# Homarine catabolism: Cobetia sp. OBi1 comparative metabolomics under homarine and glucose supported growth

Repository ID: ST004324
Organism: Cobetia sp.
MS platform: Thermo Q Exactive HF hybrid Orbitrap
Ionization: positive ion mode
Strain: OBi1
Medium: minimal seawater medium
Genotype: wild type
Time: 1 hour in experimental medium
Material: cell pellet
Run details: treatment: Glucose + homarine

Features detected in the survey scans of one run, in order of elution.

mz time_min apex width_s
326.983 13.45 8.5e3 11
72.045 13.45 8.0e3 12
261.037 13.47 9.2e4 14
98.985 13.47 7.4e4 16
140.011 13.47 4.7e4 17
341.104 13.47 4.0e4 131
243.027 13.49 6.8e4 14
214.071 13.49 2.5e4 4
537.134 13.49 2.1e4 9
99.045 13.49 1.4e4 19
244.191 13.49 1.2e4 134
581.097 13.49 1.1e4 10
302.993 13.49 1.1e4 16
76.040 13.49 9.6e3 115
156.150 13.49 9.2e3 114
212.212 13.49 7.9e3 16
315.059 13.51 5.2e4 12
141.051 13.51 4.1e4 121
343.049 13.51 3.3e4 12
260.077 13.51 3.1e4 11
575.182 13.51 2.1e4 7
340.099 13.51 2.1e4 12
559.116 13.51 2.0e4 11
355.081 13.51 1.8e4 12
284.023 13.51 1.6e4 15
356.077 13.51 1.3e4 9
168.066 13.51 1.2e4 12
362.081 13.51 1.1e4 12
286.249 13.51 1.1e4 103
73.085 13.51 8.8e3 58
97.085 13.51 8.8e3 24
419.045 13.51 8.5e3 12
321.067 13.53 1.1e5 13
512.989 13.53 2.0e4 16
553.200 13.53 1.9e4 7
337.042 13.53 1.6e4 12
339.265 13.53 1.5e4 132
279.067 13.53 1.4e4 18
171.077 13.53 1.2e4 23
377.063 13.53 1.1e4 12
356.041 13.53 1.0e4 12
508.004 13.54 1.9e4 16
336.071 13.54 1.4e4 15
117.114 13.54 1.3e4 45
133.064 13.54 1.0e4 126
319.114 13.56 2.1e4 10
571.000 13.56 1.6e4 15
252.940 13.56 1.3e4 162
111.081 13.56 8.3e3 18
320.146 13.58 1.3e4 10
165.071 13.58 1.2e4 86
230.140 13.58 8.0e3 64
229.059 13.61 4.2e4 12
228.233 13.61 1.1e4 167
224.100 13.61 8.5e3 17
132.077 13.61 8.4e3 24
251.041 13.63 1.1e4 11
451.133 13.63 8.1e3 6
235.067 13.65 9.8e4 11
174.076 13.65 3.6e4 14
744.084 13.65 3.1e4 15
125.038 13.65 3.1e4 134
257.049 13.65 2.4e4 11
263.088 13.65 1.9e4 13
254.099 13.65 1.6e4 11
448.974 13.65 1.2e4 14
192.100 13.65 1.1e4 13
270.076 13.65 1.1e4 8
301.103 13.65 9.1e3 7
82.066 13.65 8.6e3 33
276.081 13.65 8.4e3 12
422.037 13.66 1.0e5 16
405.010 13.66 3.7e4 15
426.992 13.66 3.2e4 14
173.092 13.66 3.2e4 15
312.081 13.66 2.9e4 13
468.006 13.66 9.0e3 9
504.969 13.66 8.4e3 9
97.992 13.68 4.4e4 135
159.077 13.70 9.9e4 4
196.108 13.70 2.7e4 4
145.097 13.70 1.0e4 33
80.948 13.70 1.0e4 8
269.080 13.70 8.7e3 9
288.290 13.70 8.4e3 123
240.143 13.70 8.1e3 91
108.058 13.72 8.6e3 15
318.893 13.72 8.3e3 7
141.114 13.72 8.0e3 19
340.082 13.73 5.2e4 11
140.986 13.73 2.6e4 138
362.063 13.73 1.3e4 10
164.921 13.75 9.8e4 8
290.099 13.75 8.5e4 15
180.895 13.75 2.4e4 8
279.003 13.75 2.0e4 11
333.034 13.75 1.9e4 8
308.109 13.75 1.8e4 14
156.102 13.75 8.4e3 14
300.985 13.75 8.2e3 7
